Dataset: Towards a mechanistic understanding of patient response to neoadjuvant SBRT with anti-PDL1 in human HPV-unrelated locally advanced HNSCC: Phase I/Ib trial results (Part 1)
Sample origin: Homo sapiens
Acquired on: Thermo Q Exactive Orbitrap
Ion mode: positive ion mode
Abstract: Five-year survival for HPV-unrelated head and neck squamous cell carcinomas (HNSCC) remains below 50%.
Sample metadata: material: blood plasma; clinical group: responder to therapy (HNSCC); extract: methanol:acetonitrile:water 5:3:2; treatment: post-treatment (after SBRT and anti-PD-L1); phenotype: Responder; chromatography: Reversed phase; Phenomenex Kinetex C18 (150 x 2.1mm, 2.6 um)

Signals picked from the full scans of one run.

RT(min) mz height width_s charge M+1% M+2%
1.70 376.379 5.6e4 4 - - -
1.70 569.777 5.5e4 3 - - -
1.70 347.378 5.1e4 3 - - -
1.70 355.364 5.0e4 2 - - -
1.70 158.074 4.5e4 1 - - -
1.70 216.123 4.4e4 3 - - -
1.70 196.097 4.1e4 2 - - -
1.70 141.066 4.1e4 8 - - -
1.70 113.024 3.6e4 7 - - -
1.70 80.026 2.9e4 3 - - -
1.70 280.175 2.8e4 2 - - -
1.71 632.232 1.6e5 2 - - -
1.71 646.799 9.8e4 2 - - -
1.71 359.903 7.9e4 3 - - -
1.71 155.800 6.8e4 2 - - -
1.71 70.312 6.0e4 3 - - -
1.71 595.156 5.2e4 2 - - -
1.71 634.250 4.4e4 3 - - -
1.71 122.097 4.2e4 3 - - -
1.71 155.797 3.9e4 2 - - -
1.71 283.030 3.5e4 4 - - -
1.71 640.768 2.1e5 1 - - -
1.71 631.365 1.2e5 3 - - -
1.71 444.856 1.1e5 3 - - -
1.71 401.993 1.1e5 2 - - -
1.71 70.308 7.8e4 2 - - -
1.71 114.063 6.8e4 7 - - -
1.71 100.112 6.7e4 2 - - -
1.71 520.137 5.7e4 8 - - -
1.71 342.958 5.3e4 2 - - -
1.71 586.803 5.1e4 3 - - -
1.71 731.856 4.5e4 4 - - -
1.71 192.053 4.3e4 2 - - -
1.71 521.117 4.0e4 14 - - -
1.71 133.101 3.4e4 3 - - -
1.71 112.087 2.5e4 5 - - -
1.72 375.877 2.2e5 4 - - -
1.72 147.065 1.5e5 2 - - -
1.72 674.835 1.2e5 2 - - -
1.72 684.200 5.9e4 4 - - -
1.72 194.081 4.0e4 8 - - -
1.72 794.840 2.8e5 1 - - -
1.72 367.891 2.5e5 4 2 26 -
1.72 630.192 2.0e5 59 - - -
1.72 256.175 1.8e5 2 - - -
1.72 146.060 1.4e5 1 - - -
1.72 521.901 1.2e5 2 - - -
1.72 237.087 1.1e5 3 - - -
1.72 264.090 8.8e4 10 - - -
1.72 276.180 7.6e4 2 - - -
1.72 170.081 7.5e4 66 - - -
1.72 203.091 6.1e4 3 - - -
1.72 144.081 5.1e4 1 - - -
1.72 112.051 4.2e4 5 - - -
1.72 191.071 3.0e4 2 - - -
1.73 261.144 2.7e5 2 - - -
1.73 881.924 2.3e5 2 - - -
1.73 133.086 8.6e4 5 - - -
1.73 482.154 6.8e4 2 - - -
1.73 142.050 6.1e4 5 - - -
1.73 739.756 5.5e4 2 - - -
1.73 150.128 5.3e4 4 - - -
1.73 241.074 4.6e4 13 - - -
1.73 184.097 4.2e4 13 - - -
1.73 178.134 2.5e5 2 - - -
1.73 314.180 2.4e5 1 - - -
1.73 295.128 2.0e5 1 - - -
1.73 341.066 1.1e5 2 - - -
1.73 223.117 9.7e4 2 - - -
1.73 297.154 7.4e4 1 - - -
1.73 173.117 5.0e4 2 - - -
1.73 95.061 3.3e4 3 - - -
1.74 111.039 2.3e5 4 - - -
1.74 151.075 2.3e5 2 - - -
1.74 327.201 2.1e5 2 - - -
1.74 488.879 1.9e5 13 - - -
1.74 318.191 1.5e5 1 - - -
1.74 141.959 1.4e5 3 - - -
1.74 179.128 1.3e5 2 - - -
1.74 159.969 9.1e4 3 - - -
1.74 125.096 8.0e4 3 - - -
1.74 143.997 7.8e4 2 - - -
1.74 227.983 6.7e4 3 - - -
1.74 199.096 5.9e4 2 - - -
1.74 183.989 5.0e4 2 - - -
1.74 190.993 4.9e4 1 - - -
1.74 658.740 4.3e4 2 - - -
1.74 107.071 4.0e4 1 - - -
1.74 235.133 3.9e4 2 - - -
1.74 214.004 3.7e4 2 - - -
1.74 162.998 3.6e4 38 - - -
1.74 217.998 3.3e4 2 - - -
1.74 148.018 3.2e4 2 - - -
1.74 142.123 3.2e4 3 - - -
1.74 192.105 2.3e5 1 - - -
1.74 175.079 2.1e5 1 - - -
1.74 343.082 1.8e5 2 - - -
1.74 373.093 1.4e5 1 1 37 -
1.74 471.032 1.4e5 2 - - -
1.74 533.938 1.3e5 1 - - -
